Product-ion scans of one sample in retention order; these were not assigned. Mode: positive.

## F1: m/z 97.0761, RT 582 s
97.077, 100
97.100, 57

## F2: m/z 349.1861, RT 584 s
95.086, 11
119.060, 14
123.938, 11
210.179, 12
219.171, 11
254.828, 11
255.241, 13
292.263, 12
306.083, 12
321.314, 19
329.182, 14
332.172, 16
333.315, 12
349.189, 100

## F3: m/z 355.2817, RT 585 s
90.978, 22
111.115, 17
137.136, 16
143.118, 16
148.988, 18
193.000, 18
227.960, 16
268.198, 20
311.122, 19
324.319, 19
339.319, 20
353.348, 66
353.420, 17
355.284, 100

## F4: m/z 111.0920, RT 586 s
100.015, 12
111.092, 100

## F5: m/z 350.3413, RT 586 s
113.134, 13
170.099, 14
204.127, 14
216.925, 14
224.081, 15
251.141, 15
281.187, 14
291.112, 15
291.142, 16
304.266, 16
321.313, 14
321.347, 18
334.309, 15
350.343, 100

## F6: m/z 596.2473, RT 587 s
90.998, 19
173.099, 22
184.890, 13
216.919, 13
219.177, 20
250.256, 16
254.097, 35
291.118, 13
337.106, 22
338.103, 16
352.908, 13
365.138, 100
366.138, 22
593.890, 15

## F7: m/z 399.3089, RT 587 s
167.076, 19
170.805, 21
172.104, 16
184.889, 16
190.909, 19
191.107, 18
194.067, 21
247.168, 16
254.108, 19
273.055, 19
329.250, 27
330.232, 17
360.297, 20
399.308, 100

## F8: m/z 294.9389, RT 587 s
90.976, 100
141.848, 52
156.982, 46
158.963, 85
165.087, 26
204.041, 25
211.151, 25
214.140, 39
226.951, 59
236.927, 33
237.113, 25
251.235, 34
255.104, 33
293.084, 25

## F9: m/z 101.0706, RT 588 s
100.074, 12
100.112, 8
100.946, 9
101.071, 100
101.105, 13

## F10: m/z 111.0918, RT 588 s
90.094, 13
111.092, 100

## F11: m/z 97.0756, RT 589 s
97.076, 100
97.184, 4

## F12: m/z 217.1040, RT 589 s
80.946, 12
90.977, 24
111.090, 9
130.965, 10
144.104, 12
146.094, 12
148.983, 20
158.067, 15
158.073, 14
159.094, 10
160.081, 12
172.104, 9
174.107, 10
217.108, 100

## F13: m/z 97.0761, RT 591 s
96.581, 34
97.006, 20
97.076, 100
97.190, 8
97.372, 4

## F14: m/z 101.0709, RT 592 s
79.999, 15
101.070, 100

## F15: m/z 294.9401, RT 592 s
90.974, 56
91.983, 33
158.963, 99
159.096, 26
172.096, 25
222.127, 36
226.950, 100
227.956, 26
238.097, 31
251.150, 31
253.110, 24
254.092, 34
254.146, 26
266.274, 29

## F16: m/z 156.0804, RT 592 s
99.092, 5
108.128, 1
111.086, 10
137.068, 8
156.080, 100

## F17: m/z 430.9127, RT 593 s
80.082, 15
86.096, 19
90.977, 29
158.962, 45
226.951, 100
226.984, 20
228.958, 17
241.233, 17
364.991, 16
365.138, 30
365.215, 16
373.188, 15
415.237, 16
429.317, 25

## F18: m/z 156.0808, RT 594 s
83.099, 1
97.078, 11
156.081, 100

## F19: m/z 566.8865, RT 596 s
158.965, 18
172.978, 12
226.950, 100
227.949, 19
254.103, 44
287.149, 11
289.147, 12
294.936, 34
337.101, 33
338.108, 11
362.921, 26
363.935, 13
430.908, 28
564.294, 13

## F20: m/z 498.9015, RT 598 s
190.140, 60
216.901, 53
263.898, 88
280.910, 64
288.887, 49
300.891, 48
337.106, 53
337.238, 64
339.143, 55
340.114, 52
362.927, 65
365.153, 100
464.291, 51
497.296, 69

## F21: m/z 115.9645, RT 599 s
79.052, 8
83.038, 7
92.948, 7
94.017, 8
95.046, 10
97.952, 7
98.961, 15
98.976, 8
99.969, 8
100.974, 9
104.948, 8
105.019, 4
113.963, 6
115.965, 100

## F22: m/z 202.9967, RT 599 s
98.995, 58
111.922, 72
115.965, 54
117.975, 55
133.971, 53
138.967, 50
143.967, 62
143.995, 56
144.105, 61
160.952, 88
161.974, 100
162.041, 55
180.958, 87
186.070, 53

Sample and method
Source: Homo sapiens
Mass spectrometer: maXis (Bruker Daltonics maXis series)
Preparation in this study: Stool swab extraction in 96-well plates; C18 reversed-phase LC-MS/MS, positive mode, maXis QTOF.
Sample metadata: material: human stool
Project: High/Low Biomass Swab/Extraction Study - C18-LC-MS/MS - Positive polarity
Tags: HighBiomass, LowBiomass
